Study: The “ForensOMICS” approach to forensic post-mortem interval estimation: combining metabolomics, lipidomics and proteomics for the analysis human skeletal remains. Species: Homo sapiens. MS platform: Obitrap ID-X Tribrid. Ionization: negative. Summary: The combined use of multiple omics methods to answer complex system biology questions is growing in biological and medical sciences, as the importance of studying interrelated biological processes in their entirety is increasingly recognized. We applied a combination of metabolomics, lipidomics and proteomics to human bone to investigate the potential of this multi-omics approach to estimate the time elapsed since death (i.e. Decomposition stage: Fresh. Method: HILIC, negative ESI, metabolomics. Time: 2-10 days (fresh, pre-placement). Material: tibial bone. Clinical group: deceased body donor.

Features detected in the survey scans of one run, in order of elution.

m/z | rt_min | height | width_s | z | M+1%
766.589 | 4.95 | 1.9e5 | 16 | - | -
864.586 | 4.95 | 7.3e4 | 12 | - | -
805.582 | 4.95 | 5.3e4 | 12 | - | -
738.559 | 4.96 | 8.7e4 | 13 | - | -
773.376 | 4.96 | 6.6e4 | 51 | - | -
560.347 | 4.96 | 5.5e4 | 124 | - | -
985.678 | 4.99 | 5.7e4 | 40 | - | -
643.476 | 5.00 | 2.2e5 | 17 | 1 | 44
889.600 | 5.00 | 7.3e4 | 13 | 1 | 63
633.448 | 5.01 | 4.0e4 | 16 | - | -
858.596 | 5.02 | 6.8e4 | 20 | - | -
609.450 | 5.03 | 5.8e4 | 7 | - | -
750.558 | 5.04 | 1.1e5 | 12 | - | -
673.523 | 5.04 | 1.0e5 | 6 | 1 | 32
921.627 | 5.04 | 6.4e4 | 37 | - | -
642.485 | 5.04 | 7.0e4 | 5 | - | -
813.586 | 5.04 | 6.3e4 | 9 | 1 | 39
523.362 | 5.05 | 2.3e5 | 6 | 1 | 40
675.482 | 5.06 | 4.3e4 | 13 | - | -
637.466 | 5.09 | 7.7e4 | 11 | 1 | 38
857.594 | 5.09 | 7.4e4 | 28 | - | -
832.637 | 5.09 | 5.2e4 | 22 | - | -
1111.874 | 5.09 | 4.7e4 | 9 | - | -
1037.708 | 5.10 | 1.0e5 | 73 | - | -
820.566 | 5.10 | 4.9e4 | 15 | - | -
893.593 | 5.10 | 4.1e4 | 6 | - | -
915.576 | 5.11 | 5.9e4 | 10 | 1 | 47
919.649 | 5.11 | 4.7e4 | 12 | - | -
959.717 | 5.11 | 3.8e4 | 7 | - | -
842.600 | 5.12 | 5.5e4 | 26 | - | -
847.588 | 5.14 | 1.6e5 | 14 | 1 | 54
700.542 | 5.14 | 6.1e4 | 8 | - | -
1055.714 | 5.14 | 4.5e4 | 30 | - | -
1017.682 | 5.15 | 6.9e4 | 44 | - | -
983.659 | 5.15 | 4.8e4 | 16 | - | -
941.648 | 5.15 | 4.6e4 | 53 | - | -
966.650 | 5.15 | 3.9e4 | 45 | - | -
867.184 | 5.17 | 1.0e5 | 6 | - | -
869.182 | 5.17 | 9.0e4 | 6 | 1 | 66
841.598 | 5.17 | 6.4e4 | 38 | - | -
508.874 | 5.17 | 4.5e4 | 7 | - | -
894.202 | 5.18 | 1.6e5 | 6 | 1 | 73
1083.787 | 5.18 | 3.8e4 | 24 | - | -
873.605 | 5.19 | 1.9e5 | 12 | - | -
1009.580 | 5.19 | 3.9e4 | 8 | 1 | 54
831.633 | 5.20 | 1.0e5 | 22 | - | -
941.590 | 5.20 | 5.6e4 | 11 | 1 | 60
889.663 | 5.20 | 5.0e4 | 9 | 1 | 54
840.586 | 5.20 | 4.9e4 | 31 | - | -
868.184 | 5.21 | 7.4e4 | 6 | - | -
751.570 | 5.22 | 2.2e5 | 26 | 1 | 52
994.685 | 5.22 | 1.6e5 | 82 | - | -
665.497 | 5.22 | 5.8e4 | 10 | 1 | 41
846.578 | 5.22 | 4.3e4 | 11 | - | -
874.607 | 5.23 | 1.1e5 | 11 | - | -
1049.719 | 5.23 | 7.4e4 | 11 | 1 | 82
663.482 | 5.23 | 6.7e4 | 13 | - | -
967.665 | 5.24 | 9.6e4 | 44 | 1 | 77
739.533 | 5.25 | 5.3e4 | 26 | - | -
1062.711 | 5.25 | 4.2e4 | 25 | - | -
1067.794 | 5.26 | 6.1e4 | 27 | - | -
627.482 | 5.27 | 1.6e5 | 14 | 1 | 38
896.612 | 5.27 | 6.0e4 | 49 | - | -
870.593 | 5.27 | 4.8e4 | 51 | - | -
459.325 | 5.27 | 4.2e4 | 7 | - | -
1059.693 | 5.27 | 4.0e4 | 46 | - | -
757.560 | 5.28 | 7.3e4 | 13 | - | -
1068.798 | 5.28 | 4.4e4 | 25 | - | -
871.592 | 5.29 | 6.2e4 | 11 | - | -
855.507 | 5.30 | 1.1e5 | 6 | 1 | 43
659.507 | 5.30 | 4.3e4 | 7 | - | -
991.480 | 5.30 | 4.0e4 | 5 | - | -
673.523 | 5.31 | 1.1e5 | 7 | 1 | 37
733.524 | 5.31 | 5.2e4 | 6 | - | -
923.494 | 5.31 | 4.8e4 | 7 | 1 | 49
993.682 | 5.33 | 2.3e5 | 76 | - | -
625.467 | 5.33 | 5.5e4 | 9 | 1 | 39
722.539 | 5.33 | 5.3e4 | 6 | - | -
598.458 | 5.33 | 5.3e4 | 7 | 1 | 38
1041.779 | 5.33 | 4.5e4 | 15 | - | -
659.464 | 5.34 | 1.6e5 | 12 | 1 | 43
783.470 | 5.34 | 7.7e4 | 10 | 1 | 58
850.608 | 5.34 | 4.5e4 | 46 | - | -
1179.733 | 5.35 | 1.0e5 | 6 | 1 | 70
949.655 | 5.35 | 5.4e4 | 58 | 1 | 78
873.667 | 5.35 | 4.9e4 | 8 | 1 | 53
691.510 | 5.37 | 4.1e4 | 9 | 1 | 53
877.601 | 5.38 | 6.7e4 | 31 | - | -
759.538 | 5.38 | 5.4e4 | 14 | 1 | 47
922.628 | 5.38 | 4.5e4 | 52 | - | -
755.565 | 5.38 | 4.3e4 | 9 | 1 | 46
699.539 | 5.40 | 1.2e5 | 9 | 1 | 48
1061.709 | 5.40 | 6.0e4 | 24 | - | -
747.514 | 5.40 | 4.7e4 | 7 | - | -
1189.751 | 5.40 | 3.9e4 | 6 | 1 | 71
1043.697 | 5.41 | 4.7e4 | 77 | - | -
809.485 | 5.43 | 1.4e5 | 14 | 1 | 59
793.544 | 5.43 | 3.9e4 | 8 | - | -
881.521 | 5.44 | 9.5e4 | 7 | 1 | 49
734.520 | 5.44 | 5.3e4 | 9 | - | -
